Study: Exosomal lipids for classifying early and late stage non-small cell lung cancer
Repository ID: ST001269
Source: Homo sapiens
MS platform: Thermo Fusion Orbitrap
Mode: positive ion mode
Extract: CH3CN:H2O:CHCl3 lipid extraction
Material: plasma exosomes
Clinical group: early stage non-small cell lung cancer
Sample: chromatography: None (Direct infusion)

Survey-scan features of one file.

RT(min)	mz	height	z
5.81	850.786	2.9e5	-
5.81	173.449	1.6e5	-
5.81	582.465	1.1e5	-
5.81	1214.379	1.0e5	-
5.81	203.143	8.5e4	-
5.81	211.133	8.3e4	-
5.81	165.091	7.3e4	-
5.81	177.091	7.1e4	-
5.81	504.338	4.5e4	-
5.90	167.070	1.6e5	-
5.90	661.532	7.4e4	-
5.90	682.640	6.7e4	-
5.90	586.431	6.0e4	-
5.90	551.444	5.5e4	-
5.99	687.548	7.3e5	1
5.99	696.607	3.1e5	1
5.99	711.548	2.4e5	1
5.99	689.563	2.2e5	1
5.99	701.410	1.7e5	-
5.99	424.282	1.7e5	1
5.99	663.548	9.8e4	-
5.99	685.532	7.8e4	-
5.99	871.715	7.3e4	1
5.99	879.741	7.0e4	-
5.99	869.699	6.3e4	-
5.99	881.757	6.3e4	-
5.99	676.572	5.8e4	-
6.35	852.799	1.2e5	-
6.44	261.131	5.1e5	-
6.44	226.952	2.7e5	-
6.44	305.157	2.4e5	-
6.44	906.710	8.4e4	-
6.53	367.196	6.0e4	-
6.53	432.368	4.7e4	-
6.71	179.107	5.9e5	-
6.71	1214.354	1.5e5	-
6.71	1214.374	1.4e5	-
6.71	1214.386	1.2e5	-
6.71	384.311	7.9e4	-
6.71	180.138	7.2e4	-
